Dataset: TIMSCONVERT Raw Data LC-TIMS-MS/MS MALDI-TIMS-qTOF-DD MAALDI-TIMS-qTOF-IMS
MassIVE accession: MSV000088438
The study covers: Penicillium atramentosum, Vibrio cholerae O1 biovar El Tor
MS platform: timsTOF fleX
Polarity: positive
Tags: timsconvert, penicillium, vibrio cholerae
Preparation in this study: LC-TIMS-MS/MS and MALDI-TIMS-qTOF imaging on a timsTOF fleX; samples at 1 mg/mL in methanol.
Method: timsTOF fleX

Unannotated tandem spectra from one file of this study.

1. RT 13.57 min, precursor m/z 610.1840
147.0670 234
149.0455 221
150.0466 89
221.0857 145
221.0904 97
281.0553 176
355.0696 713
355.0726 619
355.0756 315
355.0786 105
356.0709 132
356.0739 117
371.1000 79
577.1260 120
577.1298 161
610.1853 999
610.1892 873
610.1931 139

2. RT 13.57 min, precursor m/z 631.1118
101.0613 36
397.0582 8
411.0148 16
497.0618 18
506.0758 22
541.1831 27
629.3159 42
631.1050 139
631.1090 231
631.1130 269
631.1169 999
631.1209 484

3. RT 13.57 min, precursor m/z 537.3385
141.0547 110
171.0620 108
186.0901 113
537.3409 999

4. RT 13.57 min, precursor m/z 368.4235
368.4259 564
368.4290 999
368.4987 25

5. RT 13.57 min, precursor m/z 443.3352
98.0607 60
101.0978 76
200.2363 54
217.0883 57
275.2126 50
299.1593 88
299.1621 46
299.1648 125
315.1829 48
359.2177 47
399.2465 43
399.2497 90
399.2528 144
400.2607 82
408.2802 46
443.3336 353
443.3369 999
443.3403 389

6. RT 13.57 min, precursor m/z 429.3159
343.2235 105
361.2092 44
371.3131 40
429.3152 999

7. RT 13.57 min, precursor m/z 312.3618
312.3250 71
312.3641 899
312.3669 999
312.3697 209

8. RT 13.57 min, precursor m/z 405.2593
98.0357 44
119.0624 84
133.0888 11
165.0842 53
171.0414 57
215.1300 61
219.0064 53
325.2695 59
328.0141 40
339.1604 80
345.2378 77
405.2556 160
405.2588 257
405.2620 999
405.2652 658

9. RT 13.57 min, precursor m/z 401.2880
102.1045 15
300.1660 41
316.1880 31
333.1802 41
334.1703 30
359.2237 20
385.0834 17
401.2857 324
401.2889 884
401.2920 999

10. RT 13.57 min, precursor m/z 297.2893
111.1176 333
297.2873 338
297.2900 768
297.2927 999

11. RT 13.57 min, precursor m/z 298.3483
102.1301 60
111.1176 64
186.2259 74
255.2881 51
298.3509 999

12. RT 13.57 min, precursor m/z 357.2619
105.0590 48
167.0922 55
202.9962 40
229.0846 39
232.0937 15
357.2587 238
357.2617 258
357.2646 999

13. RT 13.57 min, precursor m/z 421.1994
189.0508 247
217.0464 303
322.9793 247
337.0334 117
354.9982 216
421.1945 376
421.2009 242
421.2042 999

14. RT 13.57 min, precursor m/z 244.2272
132.0844 251
134.0586 56
134.0952 321
144.0831 246
145.0940 125
145.1320 98
160.1151 274
172.1136 348
172.1157 706
172.1198 390
172.1240 153
173.1206 260
184.9944 376
186.1289 158
198.2221 204
198.2288 293
244.2254 325
244.2303 999

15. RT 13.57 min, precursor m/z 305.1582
149.0571 45
171.0641 41
236.9117 26
305.1558 485
305.1585 999
305.1613 592

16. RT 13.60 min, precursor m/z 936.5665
105.0687 560
105.0719 999
107.9685 147
121.0675 335
131.0855 147
133.0906 213
133.1180 191
148.0863 363
396.9102 232
423.2434 210
685.4681 182
854.5781 138
870.4502 147
936.5594 818
936.5642 310
936.5691 592
936.5739 441
936.5787 135

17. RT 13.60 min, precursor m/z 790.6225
97.1022 235
126.0951 218
128.1458 706
130.1626 999
181.0501 139
637.3970 151
661.4702 73
789.1106 29
790.6251 473
790.6339 221

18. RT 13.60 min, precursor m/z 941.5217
155.0685 219
775.5721 78
939.5941 120
941.5133 402
941.5278 999

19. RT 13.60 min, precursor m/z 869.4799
155.0725 139
809.4559 64
818.4638 64
861.5680 128
869.4761 999
869.4807 314
869.4854 189
869.4901 171

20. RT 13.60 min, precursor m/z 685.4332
171.0682 36
291.2018 36
527.4888 21
683.5332 27
685.4309 235
685.4391 999
685.4433 243

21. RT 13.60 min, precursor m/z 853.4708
164.9238 70
381.6768 10
513.3969 31
684.0456 49
739.3975 42
806.1188 50
851.4212 66
853.4606 243
853.4790 999

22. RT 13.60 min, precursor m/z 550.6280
550.5239 7
550.6277 353
550.6314 621
550.6351 999

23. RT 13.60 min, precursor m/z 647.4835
109.1028 338
130.1626 293
137.0927 215
233.0818 226
311.2981 167
479.3841 130
571.5098 145
577.4449 193
579.3109 119
608.4261 171
613.5313 45
631.5060 93
645.4856 189
645.5096 152
645.5659 156
647.4785 267
647.4865 802
647.4905 999

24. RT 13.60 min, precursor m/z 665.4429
101.0597 145
101.0613 130
119.0503 189
148.0863 113
149.0976 213
163.1145 139
173.1185 180
175.0973 115
243.9439 187
435.2258 159
535.3135 130
596.3910 111
648.4479 135
663.4509 104
665.4347 204
665.4388 213
665.4469 313
665.4510 999

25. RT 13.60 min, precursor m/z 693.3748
111.0426 152
171.0662 198
533.4176 300
605.2729 251
691.4347 191
691.4388 159
693.3724 438
693.3766 872
693.3807 999
693.3849 282

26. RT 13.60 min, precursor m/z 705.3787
149.0205 110
149.9885 122
412.8173 15
521.1132 65
533.0345 39
539.0860 35
551.1618 99
581.2485 87
611.1381 92
661.4011 87
689.4291 141
703.3658 41
703.3867 90
703.4161 126
705.3747 185
705.3789 221
705.3831 999
705.3873 558

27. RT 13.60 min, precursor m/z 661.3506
121.0693 114
147.1091 118
155.0705 85
185.0783 93
200.1043 85
348.2185 102
469.2692 81
598.2680 51
599.2656 52
643.2632 48
644.3499 56
657.4121 49
659.3016 52
659.3057 61
661.3442 203
661.3523 290
661.3564 999
661.3604 690

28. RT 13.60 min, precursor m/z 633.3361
98.0357 51
116.0537 92
125.0609 57
170.0961 86
171.0682 59
198.1509 84
199.1354 65
287.1468 48
343.2235 46
367.2106 54
373.1058 41
465.1976 59
631.3075 52
631.3512 48
631.4227 57
633.3301 135
633.3381 557
633.3420 999

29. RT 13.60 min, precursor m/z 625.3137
125.0962 70
184.8956 103
441.1403 52
560.2325 61
623.3362 26
623.6558 26
625.3065 270
625.3104 447
625.3144 348
625.3184 999
625.3223 530

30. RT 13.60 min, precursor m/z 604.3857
121.0675 294
122.0711 91
163.0761 421
177.1252 140
177.1315 598
189.0921 86
207.1032 101
263.1650 220
264.1683 209
295.1550 118
439.2108 85
475.2377 249
476.2372 110
531.2956 159
532.2977 103
587.3564 107
602.3954 246
604.3868 999

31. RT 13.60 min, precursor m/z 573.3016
99.0459 71
141.0490 52
199.0952 120
337.2017 144
421.1263 46
421.2301 114
421.2366 56
437.2127 74
507.9688 14
556.3530 17
571.2944 62
573.2980 156
573.3018 999
573.3056 596
573.3094 329

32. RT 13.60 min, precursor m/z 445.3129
445.2356 22
445.2622 47
445.2922 11
445.2956 69
445.3123 364
445.3156 564
445.3189 999

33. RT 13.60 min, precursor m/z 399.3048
357.1183 505
361.2843 717
399.3033 999

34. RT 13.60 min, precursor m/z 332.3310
128.1458 37
240.2704 20
240.2729 86
240.2778 51
332.3327 459
332.3356 999

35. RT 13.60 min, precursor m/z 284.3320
284.0623 42
284.1235 15
284.2994 151
284.3287 469
284.3367 999

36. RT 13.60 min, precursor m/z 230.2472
212.2379 108
212.2402 76
212.2471 114
230.2485 284
230.2509 999

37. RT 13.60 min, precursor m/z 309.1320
95.0868 59
102.0646 134
134.0586 164
205.0728 17
309.1327 999

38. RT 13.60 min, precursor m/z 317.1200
100.9580 218
133.9305 999
133.9342 144
135.9277 194
135.9314 218
179.9461 249
180.9885 284
181.9528 144
190.9044 237
230.9684 260
233.8593 155
234.8560 326
235.8573 501
256.9800 268
315.1464 268
317.1188 288
317.1216 350
317.1245 739

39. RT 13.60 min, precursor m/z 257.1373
103.9878 230
119.9763 276
136.1120 222
179.0696 191
197.1179 107
198.9971 195
257.1346 287
257.1371 505
257.1397 999

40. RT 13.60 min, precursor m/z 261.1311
221.0974 48
229.0726 39
261.1309 326
261.1335 999

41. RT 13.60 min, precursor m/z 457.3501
327.1189 61
399.2560 327
411.2551 443
415.3190 51
457.3474 546
457.3508 331
457.3542 999

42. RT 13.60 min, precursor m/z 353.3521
99.0632 773
125.1316 426
126.0915 382
249.2618 799
353.3506 599
353.3536 999
353.3566 235

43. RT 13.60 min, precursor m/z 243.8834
107.9586 324
107.9685 999
121.0397 886
173.0790 788

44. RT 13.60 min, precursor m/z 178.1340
106.0640 62
106.0689 79
108.0818 54
134.0860 178
134.0970 116
135.0576 195
137.1075 183
159.0950 133
178.1319 170
178.1340 259
178.1361 999

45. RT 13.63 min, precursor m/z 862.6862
114.8956 77
132.9685 34
155.1138 60
200.2363 132
200.2385 456
200.2407 999
200.2430 334
201.0779 47
201.2415 181
201.2438 366
673.5018 25
719.5174 26
859.6626 57
860.6637 58
860.6683 25
860.6730 62
860.6823 32
862.6816 29

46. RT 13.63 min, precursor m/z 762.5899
95.0868 249
97.1053 133
101.0740 215
102.0918 206
102.1301 336
103.1323 133
109.1028 240
205.0457 144
324.1817 130
506.3602 149
573.4910 151
576.4466 126
589.4570 121
605.4556 112
650.4333 162
760.6072 133
762.5871 825
762.5958 999

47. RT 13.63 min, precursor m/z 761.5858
95.0853 92
102.1285 85
109.1028 71
113.1339 62
128.1422 106
237.1477 77
239.2378 86
345.2436 94
605.4401 93
607.4871 75
621.4399 94
649.4382 66
759.6008 69
761.5793 233
761.5837 737
761.5881 999
761.5925 165
761.5968 285

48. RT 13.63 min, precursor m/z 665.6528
100.1088 149
100.1135 362
100.1182 91
111.1176 122
117.1407 232
117.1424 202
130.1590 103
311.3009 86
359.1758 121
567.5800 72
647.6353 102
647.6474 335
648.6451 71
648.6492 197
650.6509 71
665.6508 188
665.6548 447
665.6589 999

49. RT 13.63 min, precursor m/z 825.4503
111.1059 618
199.1331 820
810.5533 428
821.4186 273
823.4127 250
823.4625 606
825.4500 999

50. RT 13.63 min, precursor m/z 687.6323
685.4350 350
687.6420 999

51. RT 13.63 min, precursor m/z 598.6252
268.2912 66
268.2990 66
297.3363 66
527.7610 78
598.6237 175
598.6275 999
598.6314 543

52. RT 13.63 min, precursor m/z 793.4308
487.2703 147
545.1607 144
661.2914 48
723.3884 233
775.4709 124
791.4250 131
793.4358 999
793.4402 249

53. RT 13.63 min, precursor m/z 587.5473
109.1028 51
130.1626 175
200.2430 44
283.2665 45
311.3093 63
587.5518 999

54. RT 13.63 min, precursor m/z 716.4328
105.0703 999
105.0719 875
105.0752 198
105.0816 176
121.0675 149
121.0710 89
133.0870 187
133.0906 198
147.0784 241
177.1189 100
373.2126 122
522.2682 165
651.4009 125
698.4500 125
699.4067 138
716.4348 235
716.4391 430
716.4433 671

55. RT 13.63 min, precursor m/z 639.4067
101.0597 188
111.0426 57
200.1066 151
220.1304 172
241.1089 216
289.2285 196
311.9286 76
623.4743 60
637.2893 214
637.3851 282
637.4249 170
637.4648 198
639.4094 999

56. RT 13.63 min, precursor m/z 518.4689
129.1065 47
130.1590 30
154.1254 46
165.0943 50
198.1465 77
198.1531 104
211.1825 10
213.1966 19
449.3296 51
459.2995 25
471.3838 22
516.4520 28
518.4687 833
518.4723 999
518.4759 282

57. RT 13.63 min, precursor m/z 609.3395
608.3949 5
609.3386 195
609.3424 999
609.3463 201
609.3737 25

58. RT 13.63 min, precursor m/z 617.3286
128.0492 106
165.0903 104
171.0434 87
171.1054 65
217.0837 63
339.1225 62
482.0970 77
553.1707 46
609.3386 113
609.3463 284
609.3541 193
610.3414 232
611.3530 169
611.3804 66
612.3537 68
615.2940 63
617.3222 171
617.3340 999

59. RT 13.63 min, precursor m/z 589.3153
99.0443 326
112.0507 246
127.0373 191
140.0823 219
142.0606 205
155.0705 229
170.0611 201
437.1532 76
453.1867 97
521.0951 83
557.0204 128
587.3909 114
589.3113 860
589.3189 999

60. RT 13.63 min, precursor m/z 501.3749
102.0934 488
102.1285 805
104.1039 288
219.1772 505
485.3536 570
485.3606 135
499.3686 294
501.3729 999
501.3764 458
501.3800 822

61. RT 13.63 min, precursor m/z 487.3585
121.0693 65
130.1608 133
147.0804 135
160.1111 113
359.2237 69
403.2825 162
430.0751 75
471.3289 265
471.3357 431
487.3575 148
487.3610 759
487.3645 999

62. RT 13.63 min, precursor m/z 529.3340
101.0613 321
113.0230 258
217.1465 134
495.3194 74
527.3907 191
529.3268 385
529.3341 999
529.3414 808

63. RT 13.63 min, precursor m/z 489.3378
132.9922 54
136.0751 37
155.0685 38
354.1828 19
423.2369 54
444.2524 28
489.3341 223
489.3376 524
489.3411 287
489.3446 999

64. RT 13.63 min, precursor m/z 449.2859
107.0493 32
111.0460 35
112.0507 34
113.0533 37
127.0391 43
156.0797 28
173.1185 34
239.1498 29
245.1400 27
315.1212 45
335.1243 48
349.1156 33
379.1894 36
386.1664 40
418.1870 27
449.2827 243
449.2860 177
449.2894 999

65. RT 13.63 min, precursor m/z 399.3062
113.0986 114
130.1572 128
233.1952 57
271.1538 79
331.1670 107
339.3059 60
357.1452 120
383.2807 111
399.3097 999

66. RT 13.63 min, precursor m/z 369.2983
133.0924 64
166.1702 72
270.3165 190
345.2466 64
369.2970 245
369.3000 999
369.3030 432

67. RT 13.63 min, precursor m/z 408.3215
134.0988 64
134.1007 41
136.1157 40
147.0823 44
198.1487 40
198.1509 28
198.1531 106
199.1510 48
199.1577 25
211.1825 74
211.1871 39
211.1894 96
212.1872 29
325.1071 31
408.3185 204
408.3217 341
408.3249 999

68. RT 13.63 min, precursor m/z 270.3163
186.2216 10
186.2238 14
186.2259 8
270.3165 243
270.3191 999

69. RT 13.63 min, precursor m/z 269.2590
100.1135 108
100.1151 96
100.1167 106
102.1301 128
102.1317 330
114.1295 128
170.1930 136
184.2065 88
184.2129 77
186.1634 148
186.2216 719
186.2238 999
186.2259 458
186.2302 139
227.2585 102
254.1003 45
269.2601 72
269.2627 106

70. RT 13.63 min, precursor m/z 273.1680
272.1930 42
272.2139 17
272.9966 16
273.0280 9
273.1298 100
273.1690 999
273.1716 560
273.1925 43

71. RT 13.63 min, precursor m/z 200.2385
114.1295 6
116.1439 67
116.1456 55
200.2385 752
200.2407 999

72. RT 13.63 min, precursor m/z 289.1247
257.1067 207
275.9681 128
289.1237 795
289.1264 999

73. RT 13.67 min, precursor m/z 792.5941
100.1151 23
128.1458 85
129.0562 15
129.1496 24
130.1608 999
131.1633 95
132.1062 48
392.3333 35
604.4645 17
790.5984 29
790.6117 30
790.6206 20
790.6295 33
790.6384 23
792.5991 59

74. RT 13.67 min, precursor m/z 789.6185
106.9528 133
128.1458 302
128.1476 132
128.1530 107
129.1047 169
129.1065 111
129.1478 100
130.1590 729
130.1608 999
130.1626 360
161.1386 147
631.4425 104
773.7688 119
787.6153 107
789.6167 476
789.6212 270
789.6256 681
789.6301 559
